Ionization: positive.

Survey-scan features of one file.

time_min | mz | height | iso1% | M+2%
3.61 | 476.907 | 1.8e4 | 84 | -
3.61 | 970.422 | 7.5e3 | 104 | -
3.61 | 733.828 | 5.9e3 | 80 | -
3.61 | 717.861 | 4.5e3 | 77 | -
3.61 | 489.556 | 4.1e3 | 76 | -
3.61 | 659.935 | 3.3e3 | 103 | -
3.61 | 471.580 | 2.9e3 | 88 | -
3.61 | 236.168 | 6.1e3 | 17 | -
3.61 | 703.574 | 4.7e3 | - | -
3.61 | 998.694 | 3.5e3 | - | -
3.61 | 998.299 | 2.9e3 | - | -
3.62 | 894.902 | 4.4e3 | - | -
3.62 | 998.506 | 4.0e3 | - | -
3.62 | 894.648 | 3.8e3 | 81 | -
3.62 | 607.300 | 2.7e3 | 105 | -
3.62 | 149.060 | 1.6e4 | 10 | -
3.62 | 217.104 | 6.0e3 | - | -
3.62 | 199.130 | 5.1e3 | - | -
3.62 | 295.049 | 5.0e3 | - | -
3.62 | 687.431 | 4.9e3 | 64 | -
3.62 | 607.552 | 3.2e3 | - | -
3.63 | 217.107 | 6.1e3 | - | -
3.63 | 525.054 | 2.7e3 | - | -
3.64 | 646.323 | 1.9e4 | 117 | -
3.64 | 861.427 | 9.6e3 | 143 | -
3.64 | 656.060 | 4.9e3 | 41 | -
3.64 | 312.152 | 3.6e3 | - | -
3.64 | 874.410 | 2.7e3 | - | -
3.64 | 709.944 | 3.6e3 | - | -
3.64 | 655.809 | 3.2e3 | 117 | -
3.64 | 478.974 | 3.2e3 | 71 | -
3.65 | 736.396 | 4.3e3 | 70 | -
3.65 | 234.203 | 4.2e3 | - | -
3.65 | 736.143 | 3.4e3 | 121 | -
3.65 | 921.898 | 9.7e3 | - | -
3.65 | 331.203 | 8.2e3 | 14 | -
3.65 | 921.503 | 3.7e3 | - | -
3.65 | 922.503 | 3.6e3 | - | -
3.65 | 371.265 | 2.6e3 | 51 | -
3.66 | 921.906 | 1.0e4 | - | -
3.66 | 922.104 | 8.2e3 | - | -
3.66 | 768.254 | 8.2e3 | 126 | -
3.66 | 921.703 | 8.1e3 | - | -
3.66 | 257.979 | 7.3e3 | - | -
3.66 | 768.757 | 7.3e3 | - | -
3.66 | 789.181 | 6.5e3 | - | -
3.66 | 788.929 | 6.4e3 | 63 | -
3.66 | 922.301 | 5.5e3 | - | -
3.66 | 493.650 | 4.5e3 | 60 | -
3.66 | 768.087 | 3.7e3 | 59 | -
3.66 | 788.678 | 3.5e3 | 51 | -
3.66 | 147.035 | 2.7e3 | - | -
3.66 | 768.422 | 1.2e4 | - | -
3.66 | 231.907 | 6.6e3 | - | -
3.66 | 731.458 | 4.8e3 | 75 | -
3.67 | 271.916 | 2.7e3 | - | -
3.68 | 753.469 | 5.3e3 | 78 | -
3.68 | 508.324 | 4.4e3 | 84 | -
3.68 | 282.907 | 4.3e3 | - | -
3.68 | 274.968 | 2.9e3 | - | -
3.68 | 737.236 | 1.9e4 | 106 | -
3.68 | 885.081 | 1.4e4 | - | -
3.68 | 737.736 | 1.4e4 | - | -
3.68 | 884.276 | 8.7e3 | 85 | -
3.68 | 737.067 | 8.4e3 | 47 | -
3.68 | 260.166 | 6.4e3 | - | -
3.68 | 892.270 | 5.0e3 | - | -
3.68 | 743.724 | 4.8e3 | 81 | -
3.68 | 892.466 | 4.4e3 | - | -
3.68 | 892.074 | 3.2e3 | - | -
3.68 | 917.291 | 2.6e3 | - | -
3.69 | 743.557 | 4.4e3 | 98 | -
3.69 | 892.063 | 3.4e3 | - | -
3.69 | 892.670 | 3.1e3 | - | -
3.69 | 764.411 | 2.9e3 | 48 | -
3.69 | 231.910 | 6.1e3 | - | -
3.69 | 775.483 | 3.8e3 | 78 | -
3.70 | 218.151 | 4.6e3 | - | -
3.70 | 523.002 | 4.3e3 | 79 | -
3.71 | 219.896 | 3.1e3 | - | -
3.71 | 726.393 | 2.7e3 | 115 | -
3.71 | 726.645 | 3.5e3 | 50 | -
3.72 | 537.677 | 4.3e3 | 87 | -
3.72 | 797.493 | 3.3e3 | 68 | -
3.73 | 913.653 | 4.0e3 | - | -
3.73 | 904.166 | 3.5e3 | - | -
3.73 | 913.398 | 3.4e3 | - | -
3.73 | 814.839 | 7.6e3 | - | -
3.73 | 815.038 | 6.2e3 | - | -
3.73 | 814.635 | 6.1e3 | - | -
3.73 | 552.351 | 4.5e3 | 80 | -
3.73 | 814.438 | 3.8e3 | 60 | -
3.74 | 815.243 | 4.3e3 | - | -
3.75 | 567.028 | 4.0e3 | 91 | -
3.75 | 742.531 | 3.9e3 | 95 | -
3.75 | 231.907 | 5.9e3 | - | -
3.75 | 891.038 | 4.9e3 | - | -
3.75 | 742.703 | 4.3e3 | - | -
3.75 | 891.241 | 4.2e3 | - | -
3.75 | 890.837 | 4.0e3 | - | -
3.75 | 742.864 | 3.6e3 | - | -
3.76 | 891.437 | 3.3e3 | - | -
3.76 | 837.450 | 6.3e3 | - | -
3.76 | 264.121 | 5.8e3 | - | -
3.76 | 837.662 | 4.9e3 | - | -
3.76 | 837.857 | 3.7e3 | - | -
3.76 | 581.703 | 3.3e3 | 93 | -
3.77 | 837.248 | 4.7e3 | - | -
3.77 | 747.410 | 4.0e3 | - | -
3.77 | 853.856 | 3.2e3 | - | -
3.77 | 658.921 | 2.8e3 | - | -
3.77 | 653.072 | 2.8e3 | - | -
3.77 | 756.748 | 2.8e3 | - | -
3.77 | 921.681 | 1.2e4 | 13 | -
3.77 | 768.238 | 1.1e4 | 77 | -
3.77 | 921.881 | 1.1e4 | 15 | -
3.77 | 768.070 | 8.2e3 | 128 | -
3.77 | 922.081 | 7.5e3 | - | -
3.77 | 773.414 | 6.3e3 | - | -
3.77 | 946.501 | 6.0e3 | - | -
3.77 | 765.575 | 5.4e3 | - | -
3.77 | 853.461 | 5.4e3 | - | -
3.77 | 946.705 | 4.9e3 | - | -
3.77 | 918.891 | 4.2e3 | - | -
3.77 | 765.408 | 4.1e3 | 116 | -
3.77 | 918.285 | 4.1e3 | 32 | -
3.77 | 658.778 | 4.0e3 | - | -
3.77 | 653.212 | 3.9e3 | - | -
3.77 | 929.477 | 3.5e3 | - | -
3.77 | 853.255 | 3.4e3 | - | -
3.77 | 926.081 | 3.2e3 | - | -
3.77 | 946.906 | 3.2e3 | - | -
3.77 | 747.211 | 3.2e3 | - | -
3.77 | 788.753 | 3.0e3 | 158 | -
3.77 | 893.493 | 3.0e3 | - | -
3.77 | 747.607 | 2.9e3 | - | -
3.77 | 933.758 | 2.8e3 | 101 | -
3.77 | 925.872 | 2.8e3 | - | -
3.77 | 653.506 | 2.6e3 | - | -
3.78 | 921.481 | 9.1e3 | 29 | -
3.78 | 773.164 | 6.1e3 | 59 | -
3.78 | 918.487 | 5.4e3 | - | -
3.78 | 918.687 | 4.7e3 | - | -
3.78 | 893.241 | 4.7e3 | - | -
3.78 | 653.359 | 4.5e3 | - | -
3.78 | 788.925 | 4.5e3 | - | -
3.78 | 922.282 | 4.4e3 | - | -
3.78 | 946.302 | 3.8e3 | - | -
3.78 | 767.906 | 3.8e3 | 71 | -
3.78 | 765.912 | 3.7e3 | - | -
3.78 | 772.909 | 3.5e3 | - | -
3.78 | 921.281 | 3.3e3 | - | -
3.78 | 929.468 | 3.1e3 | - | -
3.78 | 929.269 | 3.0e3 | - | -
3.78 | 596.377 | 2.7e3 | 89 | -
3.78 | 658.495 | 2.9e3 | - | -
3.79 | 385.147 | 1.5e4 | 17 | -
3.79 | 658.637 | 3.3e3 | - | -
3.79 | 274.965 | 3.2e3 | - | -
3.80 | 112.978 | 1.2e4 | - | -
3.80 | 126.993 | 4.1e3 | - | -
3.80 | 154.005 | 3.0e3 | - | -
3.82 | 204.174 | 3.6e3 | - | -
3.82 | 709.869 | 2.9e3 | 107 | -
3.83 | 844.049 | 1.9e4 | 15 | -
3.83 | 844.451 | 1.8e4 | - | -
3.83 | 676.797 | 8.3e3 | 60 | -
3.83 | 844.853 | 6.7e3 | - | -
3.83 | 851.839 | 4.6e3 | - | -
3.83 | 852.041 | 4.4e3 | - | -
3.83 | 710.033 | 3.1e3 | 72 | -
3.83 | 844.651 | 1.2e4 | - | -
3.83 | 843.849 | 7.0e3 | - | -
3.83 | 657.827 | 5.1e3 | 72 | -
3.83 | 315.178 | 3.8e3 | - | -
3.83 | 872.216 | 3.4e3 | - | -
3.83 | 274.965 | 3.0e3 | - | -
3.84 | 872.603 | 3.6e3 | - | -
3.84 | 872.800 | 3.3e3 | - | -
3.84 | 873.001 | 2.8e3 | - | -
3.84 | 962.111 | 2.6e3 | 119 | -
3.84 | 807.635 | 3.0e3 | - | -
3.84 | 893.239 | 2.9e3 | - | -
3.84 | 872.400 | 2.9e3 | - | -
3.84 | 807.844 | 2.6e3 | - | -
3.85 | 758.567 | 5.1e3 | 49 | -
3.85 | 807.435 | 3.1e3 | - | -
3.85 | 249.918 | 2.7e3 | - | -
3.86 | 257.975 | 6.9e3 | - | -
3.86 | 866.868 | 8.7e3 | - | -
3.86 | 867.067 | 7.3e3 | - | -
3.86 | 866.668 | 7.2e3 | - | -
3.86 | 866.465 | 3.4e3 | 75 | -
3.86 | 353.233 | 3.3e3 | - | -
3.87 | 867.268 | 5.3e3 | - | -
3.87 | 393.226 | 3.1e3 | - | -
3.89 | 219.899 | 3.4e3 | - | -
3.90 | 274.965 | 2.8e3 | - | -
3.91 | 282.907 | 4.3e3 | - | -
3.92 | 784.581 | 3.3e3 | - | -
3.93 | 760.582 | 1.4e4 | - | -
3.93 | 655.350 | 2.7e3 | - | -
3.94 | 908.993 | 3.0e3 | - | -
3.96 | 282.903 | 4.6e3 | - | -
3.96 | 782.565 | 5.9e3 | 46 | -
3.96 | 238.178 | 3.4e3 | - | -
3.98 | 399.769 | 4.0e3 | - | -
3.98 | 219.896 | 3.6e3 | - | -
3.98 | 890.832 | 2.6e3 | - | -
3.99 | 808.579 | 3.1e3 | - | -
3.99 | 788.609 | 2.6e3 | - | -
4.01 | 786.598 | 5.9e3 | 52 | -
4.01 | 714.369 | 3.2e3 | 90 | -
4.01 | 198.940 | 1.5e4 | - | -
4.01 | 316.054 | 1.3e4 | - | -
4.01 | 231.908 | 8.4e3 | - | -
4.01 | 101.950 | 7.0e3 | - | -
4.01 | 280.097 | 5.8e3 | - | -
4.01 | 361.868 | 3.1e3 | - | -
4.04 | 239.966 | 1.1e4 | - | -
4.05 | 414.336 | 5.2e3 | - | -
4.05 | 272.936 | 9.6e3 | - | -
4.05 | 282.907 | 4.2e3 | - | -
4.05 | 738.219 | 3.3e3 | 59 | -
4.05 | 274.968 | 2.8e3 | - | -
4.06 | 594.178 | 3.3e3 | - | -
4.06 | 603.183 | 3.2e3 | - | -
4.06 | 602.983 | 4.3e3 | - | -
4.06 | 603.974 | 2.8e3 | - | -
4.06 | 749.224 | 2.7e3 | - | -
4.07 | 611.788 | 3.8e3 | - | -
4.07 | 612.777 | 3.3e3 | - | -
4.07 | 612.189 | 2.7e3 | - | -
4.07 | 620.593 | 5.0e3 | - | -
4.07 | 620.795 | 3.7e3 | - | -
4.07 | 621.584 | 3.5e3 | - | -
4.07 | 611.987 | 3.2e3 | - | -
4.07 | 621.784 | 3.1e3 | - | -
4.07 | 620.391 | 3.1e3 | - | -
4.07 | 760.226 | 3.1e3 | - | -
4.07 | 620.997 | 2.7e3 | - | -
4.08 | 630.390 | 3.6e3 | - | -
4.08 | 771.233 | 3.0e3 | 46 | -
4.08 | 630.590 | 3.0e3 | - | -
4.08 | 629.801 | 2.7e3 | - | -
4.08 | 629.398 | 4.9e3 | - | -
4.08 | 629.598 | 4.3e3 | - | -
4.08 | 629.196 | 2.9e3 | - | -
4.08 | 782.235 | 2.9e3 | - | -
4.08 | 847.121 | 2.7e3 | - | -
4.09 | 257.975 | 6.0e3 | - | -
4.09 | 638.406 | 4.5e3 | - | -
4.09 | 638.201 | 4.4e3 | - | -
4.09 | 805.486 | 3.1e3 | - | -
4.09 | 804.245 | 3.1e3 | 118 | -
4.09 | 638.002 | 3.0e3 | - | -
4.09 | 793.242 | 3.0e3 | 70 | -
4.09 | 793.497 | 3.0e3 | - | -
4.09 | 638.993 | 2.7e3 | - | -
4.09 | 638.607 | 2.7e3 | - | -
4.09 | 647.010 | 5.3e3 | - | -
4.09 | 647.211 | 4.4e3 | - | -
4.09 | 282.903 | 4.3e3 | - | -
4.09 | 648.000 | 3.6e3 | - | -
4.09 | 639.194 | 3.2e3 | - | -
4.09 | 648.199 | 3.1e3 | - | -
4.09 | 646.807 | 3.1e3 | - | -
4.09 | 647.408 | 3.0e3 | - | -
4.09 | 647.799 | 2.8e3 | - | -
4.10 | 655.812 | 5.0e3 | - | -
4.10 | 655.610 | 3.5e3 | - | -
4.10 | 427.267 | 3.3e3 | - | -
4.10 | 656.217 | 2.8e3 | - | -
4.10 | 815.257 | 2.7e3 | - | -
4.10 | 656.011 | 4.4e3 | - | -
4.10 | 665.613 | 3.8e3 | - | -
4.10 | 665.811 | 3.4e3 | - | -
4.10 | 826.265 | 3.4e3 | 50 | -
4.10 | 657.006 | 3.1e3 | - | -
4.10 | 826.512 | 2.8e3 | - | -
4.10 | 665.018 | 2.8e3 | - | -
4.10 | 665.411 | 2.7e3 | - | -
4.11 | 664.620 | 5.2e3 | - | -
4.11 | 664.820 | 4.9e3 | - | -
4.11 | 673.624 | 4.6e3 | - | -
4.11 | 664.420 | 3.6e3 | - | -
4.11 | 656.803 | 3.6e3 | - | -
4.11 | 557.681 | 3.5e3 | - | -
4.11 | 565.182 | 3.3e3 | - | -
4.11 | 837.271 | 3.0e3 | - | -
4.11 | 557.027 | 3.0e3 | - | -
4.11 | 556.854 | 2.7e3 | - | -
4.12 | 673.425 | 5.2e3 | - | -
4.12 | 674.617 | 3.6e3 | - | -
4.12 | 674.416 | 3.3e3 | 51 | -
4.12 | 673.829 | 3.2e3 | - | -
4.12 | 683.420 | 3.0e3 | - | -
4.12 | 673.226 | 2.8e3 | - | -
4.12 | 837.522 | 2.6e3 | - | -
4.12 | 674.218 | 2.6e3 | - | -
4.12 | 682.431 | 4.6e3 | - | -
4.12 | 571.529 | 4.5e3 | 53 | -
4.12 | 682.229 | 4.5e3 | - | -
4.12 | 571.697 | 3.9e3 | 60 | -
4.12 | 579.694 | 3.8e3 | - | -
4.12 | 692.026 | 3.7e3 | - | -
4.12 | 848.281 | 3.5e3 | - | -
4.12 | 683.223 | 3.5e3 | - | -
4.12 | 564.198 | 3.4e3 | 84 | -
4.12 | 859.289 | 2.9e3 | - | -
4.12 | 572.188 | 2.9e3 | 121 | -
4.12 | 682.029 | 2.6e3 | - | -
4.13 | 296.117 | 4.9e3 | - | -
4.13 | 691.034 | 4.3e3 | - | -
4.13 | 691.234 | 4.1e3 | - | -
4.13 | 579.037 | 4.1e3 | 60 | -
4.13 | 578.868 | 3.7e3 | 69 | -
4.13 | 572.360 | 3.6e3 | 66 | -
4.13 | 692.227 | 3.4e3 | - | -
4.13 | 859.532 | 3.2e3 | - | -
4.13 | 690.834 | 3.1e3 | - | -
4.13 | 682.630 | 3.0e3 | - | -
4.13 | 299.111 | 7.9e3 | - | -
4.13 | 699.840 | 4.2e3 | - | -
4.13 | 586.206 | 4.2e3 | 66 | -
4.13 | 700.040 | 4.1e3 | 67 | -
4.13 | 587.034 | 3.8e3 | 56 | -
4.13 | 700.831 | 3.1e3 | - | -
4.13 | 691.437 | 3.0e3 | - | -
4.13 | 586.866 | 2.8e3 | 135 | -
4.13 | 709.044 | 2.7e3 | - | -
4.14 | 593.545 | 4.3e3 | - | -
4.14 | 717.652 | 3.9e3 | - | -
4.14 | 708.646 | 3.8e3 | - | -
4.14 | 593.712 | 3.8e3 | - | -
4.14 | 709.639 | 3.4e3 | - | -
4.14 | 870.291 | 3.3e3 | 63 | -
4.14 | 586.037 | 2.8e3 | 128 | -
4.14 | 718.637 | 2.6e3 | - | -
4.14 | 601.053 | 4.5e3 | - | -
4.14 | 594.369 | 3.9e3 | 73 | -
4.14 | 992.058 | 3.9e3 | - | -
4.14 | 600.881 | 3.7e3 | 68 | -
4.14 | 708.847 | 3.5e3 | - | -
4.14 | 761.592 | 2.8e3 | - | -
4.15 | 615.730 | 4.3e3 | - | -
4.15 | 601.708 | 4.3e3 | - | -
4.15 | 987.702 | 4.0e3 | - | -
4.15 | 608.219 | 3.8e3 | 67 | -
4.15 | 609.216 | 3.5e3 | 63 | -
4.15 | 987.588 | 3.5e3 | - | -
4.15 | 717.449 | 3.3e3 | - | -
4.15 | 726.256 | 3.1e3 | - | -
4.15 | 726.454 | 3.0e3 | 63 | -
4.15 | 736.258 | 3.0e3 | - | -
4.15 | 601.538 | 3.0e3 | 148 | -
4.15 | 717.853 | 2.9e3 | - | -
4.15 | 810.594 | 2.8e3 | - | -
4.15 | 708.443 | 2.6e3 | - | -
4.15 | 988.648 | 1.4e4 | - | -
4.15 | 988.943 | 5.9e3 | - | -
4.15 | 615.557 | 4.7e3 | 56 | -
4.15 | 933.662 | 4.1e3 | - | -
4.15 | 609.044 | 3.8e3 | 59 | -
4.15 | 989.998 | 3.5e3 | - | -
4.15 | 788.613 | 3.2e3 | - | -
4.15 | 616.382 | 2.9e3 | - | -
4.15 | 735.262 | 2.8e3 | - | -
4.15 | 623.886 | 2.7e3 | - | -
4.15 | 605.551 | 2.7e3 | - | -
4.16 | 623.720 | 3.3e3 | 69 | -
4.16 | 623.062 | 3.0e3 | - | -
4.16 | 630.397 | 2.9e3 | 66 | -
4.16 | 884.791 | 2.8e3 | - | -
4.16 | 622.894 | 3.3e3 | - | -
4.16 | 631.224 | 2.8e3 | - | -
4.17 | 630.233 | 3.2e3 | 68 | -
4.17 | 993.349 | 3.1e3 | - | -
4.17 | 631.058 | 3.0e3 | 69 | -
4.17 | 375.234 | 2.9e3 | - | -
4.17 | 637.739 | 2.7e3 | - | -
4.17 | 637.573 | 2.9e3 | 71 | -
4.20 | 279.092 | 8.7e3 | - | -
4.20 | 213.145 | 3.8e3 | - | -
4.20 | 274.965 | 3.0e3 | - | -
4.21 | 471.183 | 1.3e4 | 24 | -
4.21 | 219.899 | 3.9e3 | - | -
4.21 | 861.735 | 2.9e3 | - | -
4.21 | 266.174 | 2.8e3 | - | -
4.23 | 261.110 | 6.9e3 | - | -
4.23 | 357.137 | 4.7e3 | - | -
4.24 | 202.014 | 3.5e3 | - | -
4.25 | 307.182 | 7.4e3 | 22 | -
4.25 | 257.979 | 6.3e3 | - | -
4.25 | 272.933 | 1.0e4 | - | -
4.26 | 314.134 | 5.4e3 | 33 | -
4.26 | 147.040 | 3.1e3 | - | -
4.26 | 167.551 | 3.0e3 | - | -
4.27 | 356.076 | 3.3e3 | - | -
4.27 | 439.160 | 4.1e3 | - | -
